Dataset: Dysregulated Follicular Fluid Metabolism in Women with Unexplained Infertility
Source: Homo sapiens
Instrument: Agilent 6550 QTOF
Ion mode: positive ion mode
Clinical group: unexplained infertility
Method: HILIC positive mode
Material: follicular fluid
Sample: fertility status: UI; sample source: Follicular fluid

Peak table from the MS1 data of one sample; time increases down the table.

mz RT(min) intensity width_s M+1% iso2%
434.2767 5.12 3.1e3 39 - -
455.7948 5.12 3.0e3 19 - -
216.1323 5.12 2.9e3 47 - -
399.3144 5.12 2.9e3 35 - -
423.2690 5.12 2.8e3 27 - -
284.1695 5.12 2.8e3 19 - -
539.3475 5.12 2.7e3 24 - -
537.3902 5.12 2.7e3 31 - -
593.3730 5.12 2.6e3 51 - -
114.1261 5.12 2.5e3 24 - -
355.2399 5.18 5.4e3 62 - -
231.1431 5.18 5.1e3 58 - -
595.3886 5.18 4.8e3 74 - -
470.0917 5.18 4.6e3 43 - -
266.1151 5.18 4.1e3 27 - -
611.3874 5.18 3.6e3 80 - -
491.3055 5.18 3.6e3 51 - -
375.7550 5.18 3.4e3 63 - -
554.3430 5.18 3.3e3 24 - -
591.3620 5.18 3.3e3 50 - -
419.3094 5.18 3.2e3 27 - -
389.7520 5.18 3.0e3 32 - -
564.3526 5.18 2.9e3 39 - -
238.1086 5.18 2.9e3 43 - -
681.4708 5.18 2.9e3 44 - -
462.2969 5.18 2.6e3 16 - -
383.7522 5.18 2.6e3 28 - -
369.2187 5.24 6.5e3 62 - -
311.2092 5.24 5.0e3 118 - -
411.1076 5.24 4.8e3 47 - -
691.1444 5.24 4.7e3 31 - -
527.3377 5.24 3.9e3 100 - -
396.2558 5.24 3.7e3 44 - -
419.2709 5.24 3.7e3 51 - -
484.3086 5.24 3.6e3 80 - -
370.2396 5.24 3.6e3 51 - -
610.3939 5.24 3.4e3 55 - -
417.2717 5.24 3.3e3 39 - -
623.3917 5.24 3.1e3 90 - -
318.7126 5.24 3.1e3 48 - -
356.2738 5.24 3.1e3 58 - -
225.1685 5.24 3.0e3 267 - -
447.7957 5.24 2.7e3 24 - -
597.3851 5.31 4.7e3 43 - -
346.2303 5.31 3.7e3 55 - -
396.2507 5.31 3.0e3 28 - -
448.7911 5.31 2.9e3 28 - -
411.2715 5.37 4.3e3 55 - -
320.7111 5.37 3.7e3 55 - -
307.1658 5.37 3.5e3 68 - -
477.3116 5.37 3.5e3 58 - -
453.3032 5.37 3.4e3 36 - -
384.7582 5.37 3.3e3 59 - -
418.2735 5.37 3.3e3 59 - -
578.3330 5.37 3.3e3 16 - -
525.3035 5.37 3.0e3 39 - -
433.2814 5.37 3.0e3 44 - -
398.2716 5.37 3.0e3 23 - -
513.3489 5.37 3.0e3 19 - -
584.3892 5.37 2.9e3 31 - -
683.4538 5.44 6.3e3 39 - -
699.1306 5.44 4.9e3 24 - -
420.2730 5.44 4.7e3 89 - -
695.4549 5.44 4.6e3 31 - -
542.3505 5.44 4.6e3 39 - -
709.4719 5.44 4.4e3 42 - -
377.7515 5.44 4.2e3 63 - -
375.2572 5.44 4.0e3 85 - -
379.1024 5.44 4.0e3 27 - -
255.1378 5.44 3.9e3 51 - -
478.0779 5.44 3.9e3 24 - -
541.3625 5.44 3.7e3 47 - -
312.2030 5.44 3.5e3 58 - -
618.3267 5.44 3.4e3 39 - -
397.2693 5.44 3.4e3 39 - -
711.4519 5.44 3.4e3 59 - -
441.7964 5.44 3.4e3 47 - -
434.7895 5.44 3.4e3 19 - -
309.0954 5.44 3.3e3 43 - -
428.2993 5.44 3.2e3 19 - -
582.3787 5.44 3.2e3 24 - -
567.3638 5.44 3.1e3 36 - -
272.2055 5.44 2.8e3 35 - -
459.1823 5.44 2.8e3 15 - -
494.2617 5.51 6.6e3 78 - -
346.1400 5.51 6.5e3 55 - -
439.2184 5.51 5.8e3 55 - -
578.3820 5.51 5.3e3 66 - -
550.3482 5.51 5.1e3 47 - -
466.2707 5.51 5.0e3 58 - -
514.3234 5.51 4.8e3 39 - -
495.1457 5.51 4.8e3 31 - -
393.1177 5.51 4.7e3 31 - -
103.0378 5.51 4.6e3 31 - -
487.2341 5.51 4.6e3 51 - -
903.2124 5.51 4.5e3 16 - -
482.1247 5.51 4.5e3 27 - -
480.2446 5.51 4.1e3 58 - -
399.2674 5.51 4.0e3 47 - -
406.2153 5.51 3.8e3 43 - -
792.3787 5.51 3.7e3 20 - -
615.3662 5.51 3.7e3 31 - -
330.1471 5.51 3.7e3 172 - -
511.2865 5.51 3.7e3 31 - -
198.1220 5.51 3.5e3 207 - -
563.1374 5.51 3.5e3 15 - -
468.1336 5.51 3.4e3 19 - -
482.2609 5.51 3.4e3 62 - -
141.1006 5.51 3.3e3 47 - -
157.0960 5.51 3.2e3 47 - -
529.3323 5.51 3.2e3 31 - -
429.1185 5.51 3.0e3 35 - -
317.1119 5.51 3.0e3 35 - -
318.1452 5.51 2.9e3 47 - -
459.2934 5.51 2.6e3 23 - -
338.1700 5.57 6.6e3 55 - -
425.2041 5.57 5.7e3 55 - -
451.2196 5.57 5.2e3 55 - -
284.2056 5.57 4.8e3 62 - -
468.2455 5.57 4.4e3 55 - -
254.1398 5.57 4.3e3 47 - -
587.3368 5.57 4.1e3 27 - -
277.1163 5.57 4.0e3 51 - -
424.2263 5.57 3.9e3 47 - -
335.1790 5.57 3.9e3 51 - -
372.1832 5.57 3.9e3 188 - -
310.1686 5.57 3.8e3 47 - -
381.0792 5.57 3.7e3 19 - -
407.2259 5.57 3.6e3 31 - -
381.2142 5.57 3.5e3 66 - -
523.2874 5.57 3.5e3 51 - -
295.1646 5.57 3.3e3 47 - -
394.2016 5.57 3.3e3 58 - -
404.1415 5.57 3.3e3 39 - -
376.1867 5.57 3.2e3 43 - -
145.0981 5.57 3.2e3 19 - -
404.2703 5.57 2.9e3 36 - -
319.1312 5.63 5.1e3 61 - -
283.1923 5.63 3.8e3 63 - -
296.2054 5.63 3.4e3 248 - -
474.3088 5.70 3.6e3 47 - -
408.2623 5.76 6.9e3 27 - -
636.4158 5.76 6.7e3 51 - -
332.2736 5.76 6.7e3 75 - -
130.1322 5.76 6.5e3 27 - -
396.2666 5.76 6.2e3 23 - -
510.3379 5.76 6.1e3 62 - -
581.3740 5.76 5.7e3 96 - -
624.4130 5.76 5.4e3 58 - -
318.2953 5.76 5.3e3 30 - -
441.3244 5.76 5.2e3 19 - -
463.3065 5.76 4.9e3 36 - -
385.2646 5.76 4.8e3 85 - -
340.2337 5.76 4.8e3 54 - -
638.4249 5.76 4.2e3 67 - -
460.3101 5.76 3.8e3 23 - -
349.2381 5.76 3.6e3 35 - -
217.1026 5.76 3.6e3 38 - -
370.7593 5.76 3.5e3 20 - -
403.2726 5.76 3.3e3 43 - -
328.2332 5.76 3.2e3 42 - -
559.5113 5.83 4.7e3 38 - -
413.2628 5.90 6.9e3 34 - -
685.4313 5.90 5.9e3 34 - -
587.5429 5.90 3.9e3 23 - -
721.4991 5.96 4.3e3 22 - -
132.1006 6.02 6.6e3 18 - -
347.1229 6.02 5.6e3 93 - -
456.3092 6.02 3.1e3 18 - -
395.2704 6.02 2.8e3 22 - -
469.1304 6.09 6.6e3 22 - -
463.1008 6.09 6.1e3 19 - -
675.1705 6.09 5.6e3 15 - -
404.1431 6.09 5.3e3 692 - -
602.3528 6.09 5.2e3 22 - -
600.3535 6.09 3.9e3 15 - -
572.3234 6.09 3.8e3 19 - -
515.3182 6.09 3.4e3 15 - -
399.2711 6.09 3.2e3 15 - -
391.2775 6.09 3.1e3 22 - -
611.2849 6.09 2.6e3 18 - -
103.0378 6.14 4.8e3 22 - -
177.0561 6.14 4.3e3 19 - -
531.4021 6.14 4.0e3 19 - -
497.3062 6.14 3.9e3 22 - -
127.1041 6.14 3.7e3 25 - -
381.1854 6.14 3.5e3 22 - -
543.3449 6.14 3.5e3 18 - -
245.1586 6.14 3.1e3 22 - -
246.2404 6.14 3.0e3 18 - -
191.0741 6.14 2.7e3 15 - -
335.1031 6.14 2.5e3 15 - -
485.2891 6.14 2.5e3 19 - -
201.0348 6.20 5.5e3 22 - -
254.0746 6.20 5.2e3 19 - -
231.1432 6.20 5.0e3 226 - -
221.0998 6.20 4.7e3 18 - -
254.1399 6.20 4.5e3 22 - -
291.1339 6.27 5.8e3 111 - -
218.1983 6.27 4.1e3 14 - -
305.0615 6.27 4.1e3 14 - -
376.1865 6.27 3.5e3 733 - -
355.2420 6.32 5.8e3 34 - -
724.3951 6.32 4.5e3 60 - -
469.3182 6.32 4.2e3 27 - -
346.1752 6.32 4.1e3 431 - -
343.2419 6.37 7.0e3 16 - -
561.3030 6.37 6.7e3 12 - -
295.2208 6.37 6.7e3 12 - -
229.1625 6.37 6.4e3 68 - -
158.1627 6.37 6.4e3 19 - -
366.2576 6.37 6.2e3 19 - -
335.1762 6.37 6.2e3 284 - -
386.2837 6.37 6.1e3 16 - -
142.1317 6.37 6.1e3 94 - -
360.2669 6.37 6.1e3 16 - -
303.2475 6.37 6.0e3 26 - -
274.1848 6.37 5.9e3 16 - -
261.1251 6.37 5.8e3 13 - -
545.2710 6.37 5.6e3 16 - -
505.3091 6.37 5.5e3 46 - -
295.1650 6.37 5.4e3 703 - -
517.2754 6.37 5.4e3 16 - -
100.1108 6.37 5.4e3 34 - -
181.1430 6.37 5.3e3 66 - -
188.1373 6.37 5.2e3 75 - -
307.1670 6.37 5.2e3 321 - -
552.3088 6.37 5.2e3 26 - -
288.1997 6.37 5.0e3 34 - -
318.1452 6.37 4.9e3 703 - -
323.2134 6.37 4.9e3 35 - -
661.3639 6.37 4.9e3 12 - -
348.1922 6.37 4.8e3 59 - -
284.1678 6.37 4.7e3 82 - -
296.1684 6.37 4.5e3 43 - -
225.1683 6.37 4.4e3 31 - -
241.1629 6.37 4.4e3 173 - -
141.1008 6.37 4.4e3 37 - -
334.1397 6.37 4.2e3 143 - -
195.1584 6.37 4.1e3 31 - -
339.2469 6.37 4.0e3 43 - -
217.1632 6.37 3.6e3 34 - -
474.2653 6.37 3.5e3 176 - -
622.3521 6.41 6.6e3 19 - -
594.3550 6.41 6.3e3 28 - -
459.1822 6.41 6.3e3 51 - -
376.1482 6.41 6.2e3 19 - -
127.0849 6.41 6.1e3 232 - -
620.3393 6.41 5.8e3 16 - -
469.2787 6.41 5.5e3 35 - -
238.1099 6.41 5.3e3 126 - -
576.3440 6.41 4.7e3 16 - -
604.3071 6.41 4.7e3 26 - -
663.3729 6.41 4.5e3 20 - -
552.3459 6.41 4.2e3 51 - -
441.2886 6.41 4.2e3 23 - -
635.3496 6.41 4.1e3 24 - -
253.1618 6.41 4.1e3 67 - -
638.3529 6.41 3.9e3 19 - -
157.0961 6.41 3.7e3 148 - -
401.1825 6.41 3.2e3 34 - -
665.3593 6.47 6.2e3 28 - -
154.1323 6.47 6.2e3 23 - -
564.3491 6.47 4.6e3 103 - -
633.3673 6.47 4.5e3 43 - -
619.3515 6.47 3.5e3 21 - -
610.3489 6.52 6.3e3 20 - -
550.3401 6.52 5.3e3 111 - -
649.3660 6.52 5.0e3 35 - -
473.2608 6.52 4.7e3 206 - -
665.3913 6.52 4.4e3 25 - -
477.1891 6.52 4.4e3 18 - -
312.1989 6.52 4.4e3 125 - -
316.2057 6.52 4.1e3 284 - -
145.0987 6.52 3.7e3 606 - -
750.4134 6.52 3.5e3 14 - -
374.2280 6.52 3.0e3 22 - -
578.3817 6.58 4.2e3 94 - -
708.4027 6.58 3.9e3 33 - -
621.3735 6.58 3.4e3 75 - -
721.4991 6.58 3.0e3 84 - -
625.3643 6.64 6.6e3 59 - -
639.3795 6.64 5.2e3 60 - -
169.0955 6.64 3.8e3 68 - -
710.4160 6.64 3.6e3 34 - -
195.1208 6.64 3.4e3 332 - -
635.3814 6.64 3.1e3 19 - -
553.3830 6.64 3.0e3 108 - -
192.1214 6.70 5.1e3 617 - -
485.2859 6.70 4.2e3 281 - -
376.2281 6.70 3.1e3 29 - -
665.4548 6.70 3.1e3 162 - -
515.3159 6.76 6.3e3 45 51 -
543.3456 6.76 5.7e3 45 - -
572.3222 6.76 5.0e3 188 - -
623.3796 6.76 4.7e3 72 - -
277.1141 6.76 4.2e3 121 - -
360.0955 6.76 4.2e3 38 - -
164.0900 6.76 3.6e3 23 - -
432.2746 6.76 3.6e3 639 - -
694.4182 6.76 3.1e3 49 - -
462.1042 6.76 3.1e3 31 - -
596.3911 6.76 2.9e3 34 - -
125.0696 6.76 2.8e3 178 - -
220.1524 6.83 5.5e3 77 - -
276.1414 6.83 5.4e3 23 - -
294.1510 6.83 4.5e3 38 - -
189.1657 6.83 3.1e3 49 - -
382.2459 6.83 3.0e3 42 - -
676.1725 6.83 2.9e3 27 - -
608.3809 6.83 2.8e3 143 - -
668.4008 6.90 3.3e3 27 - -
434.2718 6.90 3.1e3 35 - -
540.3449 6.90 3.0e3 42 - -
375.2575 6.90 2.7e3 170 - -
309.1795 6.96 6.5e3 651 - -
597.3660 6.96 5.4e3 53 - -
609.3669 6.96 5.1e3 49 - -
538.3265 6.96 4.9e3 65 - -
413.2562 6.96 4.7e3 170 - -
552.3396 6.96 4.6e3 42 - -
479.2882 6.96 4.4e3 66 - -
611.3806 6.96 4.0e3 42 - -
431.1530 6.96 3.8e3 658 - -
520.3133 6.96 3.4e3 23 - -
682.4183 6.96 3.4e3 35 - -
481.3099 6.96 3.4e3 81 - -
640.3838 6.96 2.9e3 26 - -
652.3986 6.96 2.9e3 61 - -
610.3597 6.96 2.8e3 42 - -
532.4016 6.96 2.7e3 159 - -
486.2873 6.96 2.2e3 30 - -
369.1842 7.02 6.1e3 643 - -
218.2177 7.02 6.0e3 61 - -
381.0779 7.02 5.6e3 38 - -
278.1200 7.02 3.5e3 30 - -
141.1003 7.02 2.7e3 94 - -
420.2602 7.09 2.9e3 34 - -
184.1063 7.15 4.9e3 235 - -
347.1383 7.15 2.8e3 60 - -
680.3691 7.15 2.4e3 98 - -
467.2942 7.21 3.8e3 118 - -
548.3081 7.21 2.8e3 57 - -
327.2074 7.21 2.8e3 42 - -
264.1079 7.21 2.7e3 22 - -
492.2837 7.21 2.4e3 443 - -
408.2275 7.21 2.4e3 46 - -
426.2697 7.28 6.2e3 111 - -
341.2187 7.28 5.5e3 617 - -
102.0538 7.28 5.5e3 22 - -
394.2421 7.28 3.8e3 606 - -
408.2588 7.28 2.5e3 38 - -
215.1473 7.28 2.5e3 46 - -
312.1626 7.28 2.4e3 213 - -
520.3260 7.34 3.0e3 101 - -
189.1239 7.34 2.4e3 57 - -
566.5648 7.40 3.5e3 174 - -
127.0711 7.46 2.6e3 251 - -
300.1985 7.46 2.6e3 105 - -
447.2237 7.46 2.3e3 50 - -
113.0698 7.52 6.3e3 26 - -
202.1782 7.52 3.8e3 276 - -
168.0749 7.52 2.6e3 28 - -
618.3235 7.52 2.3e3 139 - -
355.0149 7.58 5.8e3 287 - -
291.1334 7.58 4.9e3 49 - -
334.1082 7.58 3.9e3 647 - -
325.1423 7.58 3.4e3 669 - -
515.4082 7.58 3.4e3 186 - -
349.0806 7.58 3.4e3 113 - -
596.3932 7.58 2.4e3 94 - -
472.0906 7.58 2.3e3 172 - -
516.3186 7.58 2.3e3 129 - -
202.2252 7.66 5.7e3 98 - -
123.0539 7.66 4.2e3 632 - -
141.0647 7.66 3.0e3 50 - -
130.0863 7.66 2.6e3 35 - -
575.3213 7.66 2.3e3 87 - -
544.3483 7.66 2.0e3 51 - -
600.3529 7.72 4.4e3 177 - -
462.1041 7.72 2.9e3 128 - -
234.0930 7.78 5.1e3 31 - -
339.3420 7.78 3.8e3 262 - -
479.2955 7.78 2.8e3 202 - -
463.1009 7.86 5.9e3 201 - -
674.1738 7.86 4.0e3 232 - -
495.1460 7.86 3.9e3 402 - -
188.0907 7.86 3.3e3 93 - -
532.4321 7.86 2.9e3 144 - -
100.1108 7.86 2.6e3 202 - -
377.1837 7.86 2.2e3 28 - -
170.0906 7.92 3.7e3 179 - -
470.1322 7.92 2.8e3 191 - -
341.1357 7.92 2.6e3 39 - -
549.2979 7.92 2.6e3 102 - -
261.1248 7.92 2.5e3 574 - -
337.2124 7.92 2.4e3 86 - -
603.3520 7.92 2.1e3 68 - -
339.0322 7.98 3.5e3 597 - -
482.1251 7.98 2.1e3 48 - -
